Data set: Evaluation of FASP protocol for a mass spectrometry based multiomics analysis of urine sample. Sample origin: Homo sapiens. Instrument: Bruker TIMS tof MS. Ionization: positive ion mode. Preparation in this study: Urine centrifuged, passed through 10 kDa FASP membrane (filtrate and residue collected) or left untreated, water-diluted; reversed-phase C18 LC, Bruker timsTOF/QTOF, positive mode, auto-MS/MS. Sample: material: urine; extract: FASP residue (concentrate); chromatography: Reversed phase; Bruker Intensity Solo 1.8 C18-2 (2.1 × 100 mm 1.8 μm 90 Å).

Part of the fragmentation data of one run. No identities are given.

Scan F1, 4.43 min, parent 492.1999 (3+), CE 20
above 25% of base peak | 45.033 87.062 129.101 132.065 145.060 145.097 182.080 190.116 353.167 359.154 371.180 490.563 614.283 826.388

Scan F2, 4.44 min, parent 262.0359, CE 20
above 25% of base peak | 136.075 216.031
5-25% | 60.081 91.053 119.047 137.077 165.055 202.999
below 5% | 43.018 55.054 118.064 123.043 134.059 217.035

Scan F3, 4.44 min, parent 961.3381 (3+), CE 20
above 25% of base peak | 204.085 274.091 292.100 366.135 657.233
5-25% | 167.033 168.063 186.072 197.043 238.068 256.081 275.096 367.138 658.234

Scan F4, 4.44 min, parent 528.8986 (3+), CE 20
above 25% of base peak | 45.045 100.073 132.064 143.045 200.136 212.059 212.105 216.032 358.179 406.662 499.237 507.892 532.979 678.813

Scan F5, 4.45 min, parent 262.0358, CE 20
above 25% of base peak | 136.075 216.031
5-25% | 43.017 60.080 85.028 91.053 119.048 123.042 137.080 147.043 165.053 202.999 217.036
below 5% | 199.005

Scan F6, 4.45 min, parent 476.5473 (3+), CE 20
above 25% of base peak | 44.049 45.032 129.098 130.050 133.060 189.084 191.079 195.074 257.624 470.543 478.236 479.235 550.956 634.340

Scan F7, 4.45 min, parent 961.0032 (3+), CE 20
above 25% of base peak | 121.028 139.057 168.063 197.042 204.085 274.091 292.100 366.137 657.231
5-25% | 138.052 151.037 167.032 658.232 856.805

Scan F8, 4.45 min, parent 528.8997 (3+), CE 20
above 25% of base peak | 45.033 69.035 159.074 167.036 290.029 397.168 429.215 466.735 473.863 503.220 542.919 669.656 678.331 709.795

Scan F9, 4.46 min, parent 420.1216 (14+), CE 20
above 25% of base peak | 41.039 60.044 70.028 70.066 84.044 102.055 113.033 130.048 138.055 142.081 175.085 203.079 245.074 246.074

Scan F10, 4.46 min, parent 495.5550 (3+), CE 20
above 25% of base peak | 84.081 127.085 129.103 137.060 144.991 186.121 216.031 290.115 389.739 438.124 454.457 586.275 665.794 666.294

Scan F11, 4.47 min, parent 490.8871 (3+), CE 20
above 25% of base peak | 43.017 44.050 132.065 173.052 353.168 371.182 614.280
5-25% | 96.084 138.053 154.098 189.085 520.244 548.758 627.293

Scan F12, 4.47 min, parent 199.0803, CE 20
above 25% of base peak | 42.033 43.029 51.022 55.054 56.048 57.044 57.070 58.051 68.048 70.064 72.937 93.069 156.064 180.097

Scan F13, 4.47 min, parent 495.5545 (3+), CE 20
above 25% of base peak | 60.043 70.027 70.065 84.078 127.033 127.085 155.082 168.082 187.073 335.643 454.169 476.545 571.750 665.800

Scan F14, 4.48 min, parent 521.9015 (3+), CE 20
above 25% of base peak | 97.028 136.075 165.053 182.080 216.032 262.037 458.246 458.745 511.683
5-25% | 69.033 185.550 562.301 620.287 1250.099

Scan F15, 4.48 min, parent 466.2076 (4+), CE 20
above 25% of base peak | 44.049 70.065 84.045 84.081 116.071 127.038 155.081 214.125 398.431 492.898 530.241 530.910 531.248 578.259

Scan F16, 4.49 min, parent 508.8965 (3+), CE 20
above 25% of base peak | 45.033 53.038 57.034 85.028 127.039 145.048 145.096 438.741 439.243 459.742 519.765 520.266 582.782 600.789

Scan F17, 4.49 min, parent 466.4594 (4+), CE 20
above 25% of base peak | 46.064 60.044 493.231 530.242
5-25% | 113.032 194.092 197.101 293.629 369.153 387.169 398.186 559.922 578.591 634.283

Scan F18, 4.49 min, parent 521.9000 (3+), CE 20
above 25% of base peak | 43.018 61.028 85.028 110.070 116.069 136.074 171.075 182.080 216.031 262.034 458.746 539.270 620.291 620.790

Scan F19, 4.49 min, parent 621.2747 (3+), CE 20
above 25% of base peak | 621.276
5-25% | 60.044 121.030 185.036 203.084 278.624 490.191 511.452 535.886 545.755 550.904 551.572 637.831 688.819

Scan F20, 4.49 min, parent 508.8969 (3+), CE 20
above 25% of base peak | 53.038 55.017 57.033 61.027 69.034 85.028 97.027 116.070 145.096 438.740 519.764 600.793 601.295 681.818

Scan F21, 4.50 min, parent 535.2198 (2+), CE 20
above 25% of base peak | 43.018 61.028 69.034 85.029 97.028 145.050 245.076 300.115 364.161 373.169 385.168 454.195 547.225 745.326

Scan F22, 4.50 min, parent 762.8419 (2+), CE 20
above 25% of base peak | 762.841
5-25% | 85.028 116.070 143.119 144.064 145.096 204.085 439.242 447.218 600.789 615.764 656.793 806.843 1182.173

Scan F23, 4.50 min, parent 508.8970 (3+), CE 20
above 25% of base peak | 43.018 45.033 53.039 57.034 61.029 69.033 85.027 143.117 145.097 438.737 502.254 519.765 520.266 681.815

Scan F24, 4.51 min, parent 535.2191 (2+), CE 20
above 25% of base peak | 61.029 70.065 85.027 315.637 373.168 373.671 454.192 454.693 535.219 630.265 745.328 746.335
5-25% | 73.030 184.106

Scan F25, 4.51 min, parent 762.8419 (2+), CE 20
above 25% of base peak | 762.841
5-25% | 75.044 85.028 127.039 138.054 204.087 303.161 438.739 447.255 489.721 519.767 600.788 601.294 764.342

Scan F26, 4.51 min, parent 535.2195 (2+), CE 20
above 25% of base peak | 91.036 116.069 127.037 143.079 145.048 171.076 373.168 373.671 374.171 454.192 535.219 630.268 745.330 746.329

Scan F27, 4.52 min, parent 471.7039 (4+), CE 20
above 25% of base peak | 44.049 70.064 84.044 110.070 181.058 185.053 217.079 245.075 469.546 475.892 523.570 523.903 555.772 648.299

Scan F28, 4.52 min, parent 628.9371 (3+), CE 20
above 25% of base peak | 217.081 628.938
5-25% | 110.071 181.060 199.070 235.080 245.076 547.587 548.307 622.601 784.860 785.854 820.372 820.866

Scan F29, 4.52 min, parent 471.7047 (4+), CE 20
above 25% of base peak | 44.049 70.029 102.054 110.070 181.059 199.069 217.080 245.074 523.568 523.901 555.267
5-25% | 84.043 129.101 360.234

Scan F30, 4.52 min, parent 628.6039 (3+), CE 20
above 25% of base peak | 628.602
5-25% | 110.072 172.060 182.043 217.080 239.110 245.075 547.251 555.275 622.600 784.857 785.351 820.862 821.364
